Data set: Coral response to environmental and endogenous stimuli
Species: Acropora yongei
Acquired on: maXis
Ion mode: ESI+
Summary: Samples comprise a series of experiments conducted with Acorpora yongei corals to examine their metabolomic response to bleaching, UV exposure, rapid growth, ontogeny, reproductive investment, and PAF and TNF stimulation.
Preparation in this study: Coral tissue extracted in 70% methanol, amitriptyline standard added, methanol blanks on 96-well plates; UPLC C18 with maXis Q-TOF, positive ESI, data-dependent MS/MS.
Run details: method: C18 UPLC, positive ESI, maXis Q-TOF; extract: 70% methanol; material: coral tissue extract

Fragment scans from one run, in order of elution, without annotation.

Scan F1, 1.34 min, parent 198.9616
m/z (Th) | intensity
----- | -----
174.9726 | 100
156.9629 | 69
140.9592 | 60
138.9497 | 51
122.9488 | 39
176.9756 | 33
158.9697 | 30
180.9385 | 19
134.9457 | 18
139.9480 | 18
168.9269 | 17
89.9412 | 16
152.9477 | 15
116.9266 | 14
132.9075 | 14
136.9343 | 13
150.9533 | 13
114.9470 | 13

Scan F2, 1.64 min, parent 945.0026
m/z (Th) | intensity
----- | -----
944.9944 | 100
695.7029 | 34
715.2553 | 30
719.7278 | 26
865.6714 | 22
784.8604 | 21
548.3021 | 19
689.0837 | 18
752.7412 | 18
750.6405 | 16
729.7250 | 14
710.7383 | 11
507.8136 | 10

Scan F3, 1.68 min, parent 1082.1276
m/z (Th) | intensity
----- | -----
161.1060 | 100
144.0803 | 81
162.1142 | 28
117.0688 | 16
155.0573 | 13
874.1016 | 12
758.9415 | 11
733.3326 | 11
879.7180 | 10
735.6680 | 8
157.0537 | 6
922.0182 | 6

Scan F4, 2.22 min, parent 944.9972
m/z (Th) | intensity
----- | -----
945.0057 | 100
377.0764 | 36
823.8240 | 28
760.1292 | 27
708.3198 | 27
782.2686 | 25
731.7035 | 21
823.6640 | 20
115.0387 | 19
614.0666 | 11
922.9944 | 11

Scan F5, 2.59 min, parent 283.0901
m/z (Th) | intensity
----- | -----
136.0608 | 100
218.9005 | 11
137.0652 | 11
199.0663 | 9
249.9296 | 9
84.9576 | 9
127.0494 | 9
251.1171 | 9
226.9257 | 9
157.0009 | 8
162.0076 | 8
120.0335 | 8
229.9668 | 8
252.9717 | 8
211.9458 | 7
242.9466 | 7
247.2249 | 7
173.1590 | 7

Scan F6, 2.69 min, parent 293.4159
m/z (Th) | intensity
----- | -----
136.0620 | 100
172.0871 | 22
152.0509 | 20
175.1183 | 20
117.9992 | 18
195.9618 | 18
186.0065 | 17
252.9814 | 17
176.0703 | 17
242.9071 | 17
260.9375 | 17
130.0892 | 17
134.0688 | 17
136.0022 | 16
278.1677 | 16
120.0358 | 16
233.1224 | 16
129.1014 | 16

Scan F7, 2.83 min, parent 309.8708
m/z (Th) | intensity
----- | -----
129.1023 | 100
199.1800 | 58
226.1508 | 40
301.6782 | 31
257.1909 | 29
148.0578 | 28
230.1471 | 27
186.9088 | 26
251.0922 | 26
177.0912 | 22
211.9345 | 22
218.0300 | 20
235.0469 | 20
186.0934 | 20
168.1090 | 19
181.1396 | 19
185.0930 | 19
147.9222 | 18

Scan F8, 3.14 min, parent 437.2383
m/z (Th) | intensity
----- | -----
437.2415 | 100
129.1039 | 23
140.1039 | 23
268.0455 | 23
420.2147 | 23
424.2222 | 23
274.0875 | 22
231.0976 | 22
291.3522 | 22
168.0311 | 21
345.8250 | 21
99.0512 | 20
281.1469 | 20
351.8391 | 20
240.1704 | 20
385.2059 | 20
335.1902 | 19
169.0724 | 19

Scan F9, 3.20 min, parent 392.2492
m/z (Th) | intensity
----- | -----
392.2469 | 100
343.7213 | 32
243.1284 | 22
116.0664 | 20
298.6835 | 19
320.7149 | 18
327.7112 | 18
254.1571 | 18
172.1060 | 17
383.2388 | 16
335.2141 | 16
215.1421 | 15
284.1776 | 13
371.2526 | 13
285.1883 | 12
303.1888 | 12
343.8912 | 12
368.2371 | 12

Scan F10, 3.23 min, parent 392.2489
m/z (Th) | intensity
----- | -----
392.2435 | 100
251.0385 | 26
199.1507 | 24
275.0696 | 23
215.9603 | 23
321.2228 | 23
375.9727 | 22
245.0831 | 22
271.1820 | 22
266.8798 | 21
159.0877 | 20
310.8745 | 20
371.2297 | 20
117.0758 | 20
197.9393 | 20
312.9165 | 20
364.2496 | 20
115.0859 | 19

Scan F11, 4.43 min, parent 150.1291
m/z (Th) | intensity
----- | -----
135.1036 | 100
134.0968 | 51
120.0800 | 38
150.1284 | 19
136.1074 | 18
106.0658 | 6
119.0726 | 5
107.0754 | 4
103.0581 | 4
93.0659 | 3
137.1142 | 3
95.0689 | 3
148.1111 | 3
121.0825 | 3
104.0444 | 3
118.0641 | 3
91.0527 | 3
133.0794 | 3

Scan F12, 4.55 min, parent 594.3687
m/z (Th) | intensity
----- | -----
576.3525 | 100
104.1062 | 45
558.3384 | 42
577.3566 | 26
132.1032 | 23
578.3470 | 17
594.3651 | 17
559.3413 | 15
559.2150 | 15
507.2981 | 14
423.3445 | 14
387.2310 | 13
457.9834 | 13
578.8483 | 13
363.9573 | 13
592.2018 | 13
265.1465 | 12
310.2117 | 12

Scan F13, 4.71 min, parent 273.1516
m/z (Th) | intensity
----- | -----
107.0871 | 100
222.1355 | 92
244.1346 | 80
226.1221 | 79
106.0722 | 57
136.0465 | 53
271.1941 | 53
243.1464 | 48
252.7351 | 48
230.8241 | 47
188.9744 | 46
198.0924 | 46
271.2939 | 46
147.1159 | 45
197.1005 | 45
198.1217 | 44

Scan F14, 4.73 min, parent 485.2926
m/z (Th) | intensity
----- | -----
430.2924 | 100
124.0815 | 54
412.2817 | 54
417.8514 | 43
449.8431 | 43
159.0904 | 41
431.2848 | 41
267.0980 | 40
355.2026 | 40
121.1002 | 39
131.0832 | 39
423.1526 | 39
397.3457 | 38
139.0762 | 37
321.0627 | 37
421.1163 | 37
237.1449 | 36
415.1505 | 36

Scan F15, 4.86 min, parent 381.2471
m/z (Th) | intensity
----- | -----
123.0812 | 100
105.0685 | 66
131.0839 | 44
107.0507 | 43
109.0652 | 40
144.0983 | 39
137.0933 | 38
107.0883 | 32
121.0662 | 29
147.0798 | 29
191.1441 | 29
189.0916 | 29
119.0857 | 27
109.1006 | 26
137.0584 | 25
99.0889 | 24
124.0884 | 23
316.8481 | 23

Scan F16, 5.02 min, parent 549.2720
m/z (Th) | intensity
----- | -----
549.2658 | 100
358.1234 | 23
547.2507 | 21
151.1471 | 16
193.0951 | 15
217.1645 | 15
353.9065 | 15
129.1040 | 14
308.9029 | 14
451.2166 | 14
232.0244 | 13
259.0738 | 13
420.2026 | 13
107.9643 | 13
255.8995 | 13
427.4379 | 13
329.1584 | 12
347.1699 | 12

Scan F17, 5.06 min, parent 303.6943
m/z (Th) | intensity
----- | -----
184.0746 | 100
179.1402 | 18
179.0034 | 16
254.9133 | 16
124.9988 | 15
185.0933 | 15
250.9412 | 15
147.1151 | 14
209.9750 | 14
177.1312 | 14
156.0676 | 14
220.9464 | 14
262.9221 | 13
121.1032 | 13
142.0540 | 13
246.1503 | 13
208.9209 | 13
266.0746 | 13

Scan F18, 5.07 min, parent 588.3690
m/z (Th) | intensity
----- | -----
184.0732 | 100
185.0751 | 27
430.8424 | 17
407.9558 | 17
130.0870 | 16
483.2551 | 15
235.0928 | 15
276.1733 | 14
202.0626 | 13
392.8793 | 13
454.7950 | 13
176.0731 | 13
300.9685 | 13
316.9500 | 12
375.1669 | 12
455.8099 | 12
399.1565 | 12
437.1484 | 12

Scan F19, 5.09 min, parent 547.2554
m/z (Th) | intensity
----- | -----
547.2502 | 100
398.1668 | 30
454.0183 | 30
137.0976 | 30
245.1548 | 26
323.0195 | 26
327.0847 | 24
213.1094 | 24
530.0449 | 23
370.2220 | 23
299.9162 | 22
456.2133 | 22
419.0966 | 22
333.9117 | 22
502.3794 | 22
217.0379 | 21
299.0827 | 20
381.1419 | 20

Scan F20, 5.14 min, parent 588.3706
m/z (Th) | intensity
----- | -----
184.0741 | 100
405.2972 | 84
503.2829 | 32
406.2926 | 28
258.1227 | 25
185.0756 | 24
349.2760 | 22
376.2894 | 20
295.1516 | 18
446.7458 | 18
481.2403 | 18
421.2876 | 17
402.1002 | 16
350.2835 | 16
570.3286 | 16
147.1149 | 16
221.1236 | 16
107.0932 | 15

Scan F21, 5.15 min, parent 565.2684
m/z (Th) | intensity
----- | -----
439.1553 | 100
440.1517 | 26
441.1725 | 23
357.1103 | 18
427.1728 | 17
254.0780 | 16
286.0866 | 15
390.1543 | 15
333.2032 | 14
275.1226 | 14
219.1011 | 13
249.0938 | 13
395.1745 | 13
255.0338 | 13
505.2564 | 13
379.3647 | 12
411.1738 | 12
135.0570 | 11

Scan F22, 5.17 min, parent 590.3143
m/z (Th) | intensity
----- | -----
184.0715 | 100
406.3055 | 45
369.2696 | 42
405.3005 | 38
576.3474 | 33
185.0774 | 33
331.2709 | 23
449.2102 | 20
133.1052 | 19
141.0121 | 19
195.1050 | 18
253.1432 | 18
349.2260 | 18
104.1033 | 17
175.1475 | 17
297.1279 | 16
573.3509 | 16
423.1812 | 16

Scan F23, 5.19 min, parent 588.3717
m/z (Th) | intensity
----- | -----
184.0729 | 100
185.0744 | 17
223.1674 | 11
503.2653 | 10
406.3151 | 10
476.9325 | 10
540.3122 | 10
373.2037 | 9
331.2627 | 9
199.0246 | 9
544.0797 | 9
174.0824 | 8
233.8465 | 8
552.3926 | 8
570.3536 | 8
273.1128 | 8
186.0773 | 7
291.2330 | 7

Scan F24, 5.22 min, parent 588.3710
m/z (Th) | intensity
----- | -----
184.0738 | 100
185.0788 | 20
104.1082 | 18
503.2721 | 17
211.0982 | 13
125.0076 | 13
344.1501 | 11
329.2373 | 10
405.2990 | 10
387.1883 | 10
472.3582 | 10
198.1215 | 10
529.2439 | 9
98.9797 | 9
416.9609 | 9
267.1597 | 9
416.4490 | 9
167.1472 | 9

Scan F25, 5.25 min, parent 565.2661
m/z (Th) | intensity
----- | -----
442.2466 | 100
358.1264 | 56
331.1087 | 38
359.1266 | 31
387.1333 | 25
368.3788 | 24
419.2151 | 22
185.0428 | 22
253.1431 | 21
403.2343 | 21
157.0486 | 20
395.7879 | 20
441.1779 | 20
235.1690 | 19
465.1667 | 19
226.0814 | 18
307.8678 | 18
385.9126 | 18

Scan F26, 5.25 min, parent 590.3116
m/z (Th) | intensity
----- | -----
184.0733 | 100
104.1073 | 42
405.3024 | 32
503.2732 | 28
173.0165 | 23
406.2977 | 21
485.2696 | 20
335.1750 | 16
588.3789 | 16
260.0555 | 16
407.9035 | 15
205.1551 | 14
331.2572 | 14
387.2921 | 14
498.5731 | 13
517.3570 | 13
121.1023 | 13
263.1219 | 13

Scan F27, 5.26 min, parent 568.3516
m/z (Th) | intensity
----- | -----
442.2402 | 100
443.2423 | 24
331.1046 | 21
132.1012 | 18
254.0842 | 15
339.9721 | 15
566.3949 | 13
298.1953 | 13
169.0487 | 13
449.2939 | 12
341.2319 | 12
104.1048 | 12
239.0946 | 12
333.1775 | 12
452.8444 | 12
260.0799 | 11
201.0481 | 11
522.3166 | 11

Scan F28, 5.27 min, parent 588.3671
m/z (Th) | intensity
----- | -----
184.0730 | 100
105.1071 | 25
104.1068 | 23
588.3682 | 19
367.2183 | 17
109.0669 | 14
401.9004 | 14
570.3588 | 14
293.1411 | 14
269.1016 | 13
179.1043 | 13
251.1299 | 13
585.2531 | 13
137.1302 | 12
166.0630 | 12
377.2974 | 12
173.0832 | 12
418.2959 | 12

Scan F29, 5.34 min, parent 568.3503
m/z (Th) | intensity
----- | -----
442.2477 | 100
361.2142 | 21
443.2462 | 20
321.2019 | 18
419.4641 | 17
191.0373 | 16
426.1013 | 16
104.1079 | 16
565.3137 | 15
156.0974 | 15
132.1015 | 15
473.0811 | 15
464.1333 | 14
502.1259 | 14
220.9818 | 14
335.1790 | 14
334.9750 | 13
405.2794 | 13

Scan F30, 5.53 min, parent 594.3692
m/z (Th) | intensity
----- | -----
468.2595 | 100
469.2636 | 45
132.1028 | 37
346.1884 | 22
306.1628 | 21
104.1040 | 20
470.2650 | 20
386.2126 | 19
406.3129 | 19
234.1327 | 18
252.1468 | 14
105.1109 | 14
181.1532 | 13
338.1110 | 13
332.2671 | 13
267.1110 | 13
504.2726 | 13
282.0851 | 13
